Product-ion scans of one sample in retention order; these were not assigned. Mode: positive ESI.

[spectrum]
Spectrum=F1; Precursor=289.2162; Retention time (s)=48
Peak m/z,abundance
272.1601,100
275.1028,38
273.1624,25
226.1538,24
132.0791,16
255.1354,16
159.0919,16
209.1290,15
132.0998,12
115.0526,10
115.0860,9
120.0661,9
141.0623,9
117.0568,8
113.0707,7
173.1273,7
201.1140,7
116.0479,6
207.0551,6
143.1458,6
287.0252,6
136.9995,6
243.1739,6
119.0486,5
143.1216,5
157.0690,5
219.9649,5
225.0902,5
227.1712,5
244.9818,5
256.1320,5
267.1175,5
135.0215,5
221.0337,5
229.1518,5
262.0785,5

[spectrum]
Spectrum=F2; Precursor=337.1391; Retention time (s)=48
Peak m/z,abundance
116.0715,100
226.0188,92
272.0896,76
137.0181,74
137.0530,68
319.2184,68
223.8152,66
157.0939,63
181.9289,63
221.1165,63
208.0605,61
127.0360,58
136.0864,58
179.0334,58
265.1259,58
195.0629,55
237.1102,55
252.7542,55
270.1188,55
272.1126,55
321.1468,55
133.0213,53
206.0863,53
108.9938,50
183.0355,50
193.1128,50
229.1112,50
297.0176,50
317.0834,50
320.1296,50
335.0880,50

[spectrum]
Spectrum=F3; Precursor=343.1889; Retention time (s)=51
Peak m/z,abundance
163.0749,100
105.0330,62
340.7001,34
164.0776,21
272.1700,16
211.0921,12
341.2010,9
200.0007,8
304.1220,7
245.1093,7
150.9522,7
267.1434,7
227.1667,7
106.0415,6
157.0867,6
282.1581,6
285.1989,6
172.1048,6
111.0522,6
166.0013,6
247.1369,6
257.9649,6
115.0860,5
140.9938,5
161.0914,5
182.0281,5
243.0839,5
273.1771,5
299.1941,5
302.1418,5
129.1061,5
138.0721,5
277.1473,5
311.0544,5
329.0516,5
340.2104,5

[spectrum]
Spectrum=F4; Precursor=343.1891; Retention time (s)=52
Peak m/z,abundance
163.0755,100
105.0329,58
340.6992,33
164.0815,18
272.1731,15
250.1660,14
227.1570,13
341.2049,13
226.1565,9
273.1767,9
245.1280,9
340.2041,7
107.0409,7
198.1043,7
249.1641,7
75.9381,6
99.0695,6
229.0089,6
176.1241,6
181.1199,6
211.1042,6
274.1828,6
291.0782,6
223.1315,6
231.0746,6
326.7077,6
199.0542,6
289.1073,6
183.1323,5
185.0748,5
226.1862,5
106.0366,5
125.0604,5
218.0933,5
272.0896,5
277.9987,5

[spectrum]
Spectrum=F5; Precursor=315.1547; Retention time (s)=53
Peak m/z,abundance
149.0596,100
105.0332,23
150.0626,17
106.0366,4
183.1457,3
139.0598,3
271.7616,3
299.1493,3
120.0856,3
129.1038,3

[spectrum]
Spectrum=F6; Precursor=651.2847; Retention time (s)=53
Peak m/z,abundance
337.1042,100
338.1070,39
339.1135,13
232.0518,6
491.1741,6
185.0444,5
337.1726,5
490.1215,5
430.6551,5
497.1189,5
549.4777,5
307.1670,5
587.1896,5
644.7376,5
286.9913,5
340.0927,5
480.0495,5
315.0366,4
365.1297,4
369.0848,4

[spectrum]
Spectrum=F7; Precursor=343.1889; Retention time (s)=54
Peak m/z,abundance
163.0753,100
105.0326,42
340.6992,31
164.0775,22
106.0368,13
263.1578,11
250.1674,9
169.0844,8
315.1389,8
110.0737,8
91.0513,7
107.0450,7
165.0726,7
175.1122,7
186.1230,7
268.9174,7
296.0622,7
219.1487,7
131.9798,6
141.1331,6
157.0813,6
214.1181,6
230.1114,6
242.0588,6
341.1973,6
123.0760,6
321.1501,6
212.0603,6
298.0326,6
305.1595,6
273.1694,5
272.1685,5

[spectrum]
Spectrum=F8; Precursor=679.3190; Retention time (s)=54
Peak m/z,abundance
365.1349,100
337.1054,44
366.1367,28
338.1038,13
283.0973,6
464.1474,6
671.6032,5
164.0753,5
245.8039,5
465.5363,5
276.0659,4
448.9597,4
204.0873,4
364.4393,4
367.1507,4
321.1074,4

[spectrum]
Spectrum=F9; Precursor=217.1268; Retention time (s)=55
Peak m/z,abundance
105.0316,100
195.0521,61
201.1073,42
116.0706,40
116.9979,31
141.0883,31
173.1261,30
179.0001,30
186.0417,29
113.0601,27
160.9904,27
183.1068,27
143.0506,26
181.0931,26
176.0634,25
107.0851,24
117.0740,24
125.0956,24
163.0704,24
171.1410,24
173.0374,24
181.9879,24
213.8506,24
95.0869,23
119.8614,23
141.0552,23
148.0664,23
163.0277,23
169.0638,23
173.0974,23
179.0679,23
181.0476,23
206.0434,23
215.1231,23
184.1062,17

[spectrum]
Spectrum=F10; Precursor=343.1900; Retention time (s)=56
Peak m/z,abundance
163.0758,100
105.0335,46
164.0770,27
157.0858,8
209.0828,8
266.7374,7
149.0587,7
215.0561,7
221.9480,7
153.0506,7
221.0928,7
249.1603,7
307.0451,7
317.0904,7
192.0119,6
211.1146,6
185.1181,6
211.1666,6
174.0168,6
341.1938,5
119.0291,5
156.0812,5
165.0829,5
194.0728,5
205.0401,5
207.0751,5
287.0420,5
340.1368,5
106.0358,5
226.1523,4

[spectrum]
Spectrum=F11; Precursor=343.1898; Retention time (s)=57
Peak m/z,abundance
163.0745,100
105.0332,37
157.0851,13
217.0844,11
164.0773,10
106.0348,8
263.0482,7
97.0670,7
227.1513,7
227.0377,6
257.0524,6
260.1026,6
307.1949,6
256.1001,6
340.1735,6
195.0462,5
297.1067,5
180.0271,5
191.0570,5
208.0347,5
239.0798,5
341.1129,5
211.0560,5
267.1174,5
305.2013,5
307.1317,5
219.0583,4

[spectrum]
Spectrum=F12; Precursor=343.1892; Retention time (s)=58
Peak m/z,abundance
163.0760,100
105.0332,58
157.0798,18
164.0787,15
129.0204,11
133.0580,10
163.0252,9
309.1987,9
106.0374,8
110.0634,8
134.0498,8
139.0388,8
219.1077,8
109.1018,7
214.9949,7
329.1636,7
184.1267,7
201.1215,7
305.8479,7
130.0047,7
154.9110,7
191.0544,7
241.0145,7
249.0945,7
331.2375,7
135.0493,6
197.0173,6
211.0898,6
219.0547,6
229.0301,6
328.1183,6
341.1849,6
165.0801,6

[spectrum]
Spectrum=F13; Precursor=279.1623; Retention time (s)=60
Peak m/z,abundance
136.0757,100
116.0708,64
117.0733,10
119.0493,9
137.0767,8
237.0648,7
234.1082,7
114.0552,6
219.0526,6
262.1052,5
121.0627,5
147.0433,5
149.0236,5
91.0509,4
263.1051,4
146.0699,4
181.0877,3
118.0649,3
174.0981,3
183.0274,3
235.0693,3
109.0633,3
174.0614,3
183.1027,3
195.0684,3
224.0323,3

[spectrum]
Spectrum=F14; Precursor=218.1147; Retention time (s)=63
Peak m/z,abundance
174.1063,100
145.0765,82
172.0874,80
105.0337,44
158.0718,35
132.0705,31
131.0623,30
146.0842,28
191.0849,28
102.0602,23
106.0574,23
145.0479,23
113.9625,22
105.0652,21
128.0492,21
167.0728,21
173.0476,21
195.0739,21
90.8825,20
104.0504,20
147.0905,20
183.1322,20
107.0750,19
116.9599,19
120.0856,19
141.0551,19
155.1485,19
159.0736,19
76.9341,18
135.0792,18
155.0567,18
209.0683,18
173.0677,17
173.0908,17
130.0585,14

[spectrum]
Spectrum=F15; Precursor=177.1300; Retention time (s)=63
Peak m/z,abundance
141.0903,100
97.0643,47
98.0671,17
142.0939,14
143.0940,11
93.0677,10
159.1017,9
123.0793,8
128.9560,6
147.0784,6
120.1314,6
175.1069,6
97.9623,5
100.0833,5
113.0579,5
116.0650,5
124.0883,5
132.0392,5
125.0693,5
101.0604,5
117.9361,5
151.0741,5
95.0811,5
113.0960,5
138.9636,4
139.8346,4

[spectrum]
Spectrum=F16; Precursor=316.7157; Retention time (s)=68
Peak m/z,abundance
149.0602,100
105.0341,20
150.0640,10
106.0359,7
163.0751,6
198.0874,5
193.0740,5
236.0701,4
185.0828,4
157.0838,4
285.1181,4
137.0576,4
187.0736,4
223.0898,4
272.1616,4
283.1842,4
123.0120,4
276.0625,4
129.0970,3
202.9810,3
205.0769,3
147.0760,3
148.9968,3
151.0596,3
204.0333,3
229.1201,3
243.1343,3

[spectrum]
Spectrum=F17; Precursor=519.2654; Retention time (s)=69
Peak m/z,abundance
205.0967,100
188.0703,82
146.0610,46
118.0662,18
159.0914,15
170.0583,13
144.0805,13
206.1011,11
189.0748,10
337.1114,8
147.0621,8
142.0658,4
143.0746,4
117.0603,4
90.0428,3
507.4929,3

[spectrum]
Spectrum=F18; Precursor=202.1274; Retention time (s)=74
Peak m/z,abundance
188.0710,100
146.0603,24
115.0543,19
143.0717,14
142.0639,13
118.0644,12
144.0793,10
132.0794,9
167.0714,8
130.0656,7
170.0608,4
189.0740,4
162.0112,4
101.0584,3
127.0718,3
133.0602,3
91.0540,3
139.0738,3
145.0479,3
187.8331,3
105.0704,3
159.0930,3

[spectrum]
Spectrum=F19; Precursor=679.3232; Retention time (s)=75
Peak m/z,abundance
365.1334,100
337.1041,66
366.1388,38
338.1110,33
367.1407,18
269.0316,9
339.1071,9
165.8655,8
589.2102,8
363.2674,8
515.5606,8
231.0293,8
192.0587,7
260.9723,7
378.9595,6
454.9452,6
592.4919,6
202.0841,6
206.1005,6
448.0881,6
449.2758,6
467.1079,6
605.0786,6
611.2421,6
237.0305,6
366.7851,6

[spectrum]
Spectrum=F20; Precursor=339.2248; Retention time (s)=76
Peak m/z,abundance
337.1044,100
205.0962,28
188.0693,24
117.0575,10
142.0638,9
207.0665,9
146.0591,9
206.1064,8
170.0588,7
115.0519,7
291.3293,7
189.0764,6
118.0630,6
157.0893,6
109.0664,6
143.0726,6
166.0910,6
274.0906,6
324.2219,5
151.0402,5
161.0081,5
270.1416,5
105.0354,5
119.0660,5
147.0617,5
148.0833,5
195.1351,5
201.0452,5
218.8633,5
257.1576,5
337.0598,5
130.0635,4
163.0749,4
190.0689,4
300.0304,4
132.0793,4

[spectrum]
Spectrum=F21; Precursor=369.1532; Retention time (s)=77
Peak m/z,abundance
233.0859,100
367.1422,62
251.1729,45
120.0835,42
125.0581,40
234.0747,40
139.0457,38
161.1367,38
270.0762,38
258.0383,37
125.0937,35
146.0626,35
165.0292,35
207.0664,35
233.1192,35
288.2018,35
155.0445,34
344.1824,34
367.1925,34
160.0834,32
186.0443,32
242.0650,32
249.1915,32
324.0858,32
366.1444,32
167.0699,31
171.1045,31
265.0675,31
269.0315,31
353.1671,31
151.0474,29
157.0808,29
257.1097,29
269.1588,29
299.1836,29
363.2408,29

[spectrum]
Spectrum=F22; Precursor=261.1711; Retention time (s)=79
Peak m/z,abundance
132.1029,100
198.1127,54
244.1186,37
130.0491,20
133.1047,19
199.1149,13
243.1345,8
245.1207,8
243.2276,8
173.1209,7
170.1165,6
215.1366,6
139.0387,6
139.0715,6
197.7630,5
189.1173,5
197.1176,5
209.1504,5
113.0728,5
137.0949,5
160.0633,5
200.1019,5
237.1407,5
132.9988,5
177.0039,5
234.7463,5
150.9351,4
169.0948,4
253.0103,4
145.0767,4
152.9989,4
164.0779,4
179.0094,4
181.0503,4
207.1008,4
221.0898,4

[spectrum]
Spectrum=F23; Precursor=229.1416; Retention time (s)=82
Peak m/z,abundance
183.1130,100
118.0858,45
184.1161,11
149.0586,9
155.1202,8
117.0718,5
211.1091,5
113.0601,5
130.8447,5
119.0941,4
156.1182,4
160.0206,4
185.9597,4
212.0863,4
171.0811,4
227.1119,4
141.1284,4
163.1064,4
165.0368,4
197.0674,4
108.0926,4
145.0815,4
150.0618,4
182.1515,4
209.0827,4
227.0911,4
213.9232,4
95.0501,3
96.0880,3
128.9367,3
135.1116,3
145.9281,3
151.0597,3
186.9486,3
220.8119,3
138.0943,3

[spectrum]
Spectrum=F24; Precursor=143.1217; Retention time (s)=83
Peak m/z,abundance
107.0859,100
125.0958,90
108.0905,15
126.0988,15
105.0660,14
106.0742,10
109.0449,10
123.0496,10
132.0598,10
100.0356,9
118.0548,9
97.1021,9
118.9705,9
104.0079,8
127.0494,8
91.9910,7
127.0853,7

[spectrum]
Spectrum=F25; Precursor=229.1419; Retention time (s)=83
Peak m/z,abundance
183.1129,100
118.0863,41
184.1142,15
149.0612,7
211.1079,7
155.1164,6
211.0856,5
120.0922,4
185.1177,4
119.0877,4
171.0895,4
133.0694,4
138.0917,4
190.0771,4
167.8431,4
180.0857,4
126.0295,3
116.0689,3
105.9657,3
169.1155,3
100.0754,3
137.0553,3
151.0743,3

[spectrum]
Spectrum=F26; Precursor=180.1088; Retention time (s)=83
Peak m/z,abundance
171.0845,100
143.1061,69
144.1137,22
172.0847,20
141.9557,17
162.0797,13
129.0609,13
148.0857,13
159.0473,12
126.1038,12
91.0304,11
118.0506,11
158.0272,11
161.0585,11
125.0984,11
127.0091,11
173.0786,11
119.0481,10
139.9616,10
107.0836,10
153.9966,10
102.0402,9
106.9607,9
137.0623,9
140.9678,9
91.0532,9
112.9819,9
124.0707,9
129.0295,9
159.9677,9

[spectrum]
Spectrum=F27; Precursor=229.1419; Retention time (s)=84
Peak m/z,abundance
183.1128,100
118.0859,43
184.1145,18
155.1199,11
119.0884,6
211.1111,6
227.0767,6
138.0889,5
163.0988,4
102.1166,4
157.1238,4
204.9604,4
222.0814,4
167.1099,3
203.1030,3
114.9688,3
149.0590,3
163.9464,3
166.0859,3
185.1208,3
211.0829,3
213.0684,3
130.0467,3
164.1467,3
199.0614,3

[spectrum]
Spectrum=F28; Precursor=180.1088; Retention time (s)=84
Peak m/z,abundance
143.1067,100
171.0847,74
162.0788,18
144.1098,14
129.0271,13
127.0047,12
137.0298,10
111.0082,9
141.9597,9
170.0399,9
126.9890,9
125.9604,9
108.9988,8
133.0219,8
139.9781,8
170.0684,8
125.0956,8
159.9765,8
126.0965,8
173.0518,8
107.0842,7
108.0904,7
115.9837,7
138.9614,7
91.0551,7
100.9305,7
105.0304,7
140.9632,7
105.0691,7

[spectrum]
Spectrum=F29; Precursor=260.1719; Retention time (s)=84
Peak m/z,abundance
180.0898,100
171.0851,32
143.1061,13
181.0546,13
132.1041,13
118.0428,11
217.0723,10
199.0634,7
245.0685,6
243.0292,6
242.0205,6
191.0901,4
169.0328,4
172.0918,4
231.0928,4
105.0752,4
142.0630,4
257.1003,4
91.0286,4
107.0842,4
111.0145,4
235.0561,4
241.1843,4
115.0093,4
129.0253,4
217.0376,4
114.9645,3
127.0517,3
144.0610,3
154.9753,3
162.0852,3
197.0507,3
201.0989,3
214.0891,3
183.9809,3
168.9630,3

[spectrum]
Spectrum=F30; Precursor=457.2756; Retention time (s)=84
Peak m/z,abundance
229.1174,100
230.1215,16
138.0925,13
183.1075,12
297.0370,10
241.0453,9
265.0806,8
299.1162,8
455.1853,7
224.8128,7
267.1078,7
365.0927,7
343.0216,7
349.1581,7
113.1067,6
208.1351,6
367.0861,6
120.0835,6
153.0211,6
160.9879,6
149.0576,6
212.1444,6
298.1289,6
333.0673,6
114.0878,6
118.0866,6
142.0441,6
143.1040,6
154.9491,6
228.7984,6
285.0781,6
297.0827,6
315.0323,6
319.0266,6
305.0486,5
313.0622,5

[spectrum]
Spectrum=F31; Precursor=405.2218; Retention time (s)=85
Peak m/z,abundance
245.0685,100
263.0824,46
199.0636,29
359.1721,29
217.0756,21
229.1167,18
227.0522,12
341.1670,12
125.0983,12
173.0462,11
155.0337,10
181.0553,10
264.0812,10
172.9771,9
151.0720,9
328.1073,9
310.1783,9
157.0390,8
179.0334,8
214.0833,8
233.0131,8
281.1871,8
106.1029,8
251.0564,8
100.0376,7
265.0709,7
322.1345,7
111.0124,7
143.1057,7
180.0910,7
132.0804,6
219.0899,6
292.1172,6
108.9940,6
141.0222,6
151.0402,6

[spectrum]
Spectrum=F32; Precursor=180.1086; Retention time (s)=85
Peak m/z,abundance
171.0860,100
143.1066,68
125.0964,17
162.0803,13
107.0883,12
141.9556,11
144.1110,9
178.1645,9
137.0274,9
159.9703,9
124.0464,8
91.0313,8
97.9635,8
173.0582,8
172.0891,7
144.0583,7
163.0269,7
119.0552,7
120.0465,7
126.0965,7
109.0430,6
123.0143,6
145.0193,6
169.0897,6
126.9643,6
178.0742,6
105.0324,6
118.0465,6
127.0045,6
139.9654,6
100.9286,6
137.0554,6
138.0348,6
141.0206,6
168.0854,6

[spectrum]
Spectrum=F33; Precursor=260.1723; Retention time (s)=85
Peak m/z,abundance
180.0909,100
143.1056,22
171.0854,19
199.0617,13
162.0786,9
242.0252,9
258.2539,8
217.0722,7
243.0281,6
181.0515,6
100.0337,6
118.0485,6
181.0936,5
132.1041,5
172.0865,5
154.9629,5
245.1467,5
126.0519,5
142.0583,5
144.0605,5
182.0669,5
250.0839,5
99.9581,5
148.9363,5
212.0343,5
225.1528,5
107.0828,4
109.0997,4
201.0763,4
244.1143,4
253.1021,4
125.0983,4
127.9835,4
137.9997,4
200.9833,4
205.9836,4

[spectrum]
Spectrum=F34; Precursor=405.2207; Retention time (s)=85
Peak m/z,abundance
245.0699,100
359.1736,24
217.0747,18
360.1783,17
263.0796,16
246.0712,16
181.0517,15
199.0661,14
125.0960,13
137.0251,12
341.1549,12
173.0477,11
141.0186,11
155.0391,10
159.0387,9
264.0988,8
286.1063,8
179.1318,7
182.0738,7
183.0140,7
227.0693,7
229.1130,7
316.0928,7
106.0394,7
242.9476,7
383.1865,7
145.0110,7
304.0597,7
111.0073,7
123.0121,7
163.0684,7
200.0618,7
213.1011,7
247.0710,7
323.0237,7
115.0541,6

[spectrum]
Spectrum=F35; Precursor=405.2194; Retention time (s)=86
Peak m/z,abundance
245.0669,100
263.0797,35
359.1753,33
217.0738,21
181.0558,15
199.0648,13
246.0714,13
123.0098,11
205.1047,11
342.1711,9
137.0279,8
264.0795,7
327.0922,7
312.1070,7
338.1081,7
213.0690,6
229.1194,6
353.8436,6
144.1083,6
194.8129,6
371.1349,6
96.9964,6
108.9957,6
301.1298,6
369.1801,6
203.0801,6
247.0711,6
280.1242,6
292.1068,6
324.0999,6
112.0138,5
214.0976,5
224.0113,5
236.0762,5
247.1117,5
297.1750,5

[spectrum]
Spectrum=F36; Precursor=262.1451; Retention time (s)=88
Peak m/z,abundance
245.0917,100
144.0795,39
159.0892,28
132.0815,23
130.0656,19
203.0834,18
246.0935,17
117.0567,15
115.0541,15
180.0876,14
143.1058,14
140.0463,12
170.0627,11
131.0677,10
247.0963,10
170.0061,9
197.0199,8
199.0990,8
107.0843,8
125.0946,7
169.0689,7
132.1036,7
159.0035,7
222.0161,7
157.0863,7
167.0832,7
172.0803,7
182.0898,7
199.0051,7
204.0731,7
225.0453,7
111.0123,7
140.0745,7
171.0820,7
214.0308,7
240.9433,7

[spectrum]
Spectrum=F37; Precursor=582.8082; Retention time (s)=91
Peak m/z,abundance
337.1009,100
156.0769,61
267.1189,56
339.1180,56
551.5349,52
365.1332,44
562.5204,42
501.0588,39
581.2704,39
267.1733,38
320.1461,38
283.1307,35
350.1457,34
436.2476,34
447.0868,34
383.6573,33
494.6924,33
300.1508,32
268.1647,30
354.1355,30
505.5731,30
508.2614,30
105.0364,29
111.0794,29
222.0861,29
373.1603,29
379.6835,29
428.1993,29
475.1913,29
475.8893,29
158.0797,28
199.1018,28
200.0568,28
329.1344,28
370.1283,28
401.0883,28

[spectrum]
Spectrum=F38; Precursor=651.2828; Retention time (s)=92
Peak m/z,abundance
337.1046,100
338.1078,25
339.1083,19
488.0679,6
123.0385,6
163.0352,6
366.1455,6
338.1703,5
340.2246,5
233.0676,4
256.9056,4
338.0277,4
448.0794,4
470.4915,4
486.0932,4
511.1499,4
113.0685,4
271.1064,4
336.9940,4

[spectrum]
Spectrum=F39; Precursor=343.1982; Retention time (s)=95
Peak m/z,abundance
163.0746,100
105.0329,74
106.0374,11
164.0779,11
183.0987,9
315.1070,7
221.0630,7
265.1548,7
213.0835,6
181.0821,6
247.0842,6
297.0961,6
255.0128,6
262.9771,6
274.0213,6
319.1328,6
102.9742,5
289.7227,5
120.0790,5
123.0958,5
181.1438,5
327.2935,5
326.1667,5
242.0891,4

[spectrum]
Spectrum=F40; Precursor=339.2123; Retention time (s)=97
Peak m/z,abundance
181.0836,100
337.1062,71
182.0872,12
183.0990,11
136.0863,4
150.9814,4
270.0728,4
187.0627,4
119.0529,4
209.0424,4
271.1129,4
321.1037,4
163.0733,3
180.0830,3
199.0961,3
258.2523,3
337.1741,3
139.0410,3
217.0725,3
197.0513,3
202.9186,3
275.2636,3
293.1748,3
110.0382,3
155.9594,3

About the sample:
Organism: Homo sapiens
Mass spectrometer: maXis
Material: skin swab
Dataset: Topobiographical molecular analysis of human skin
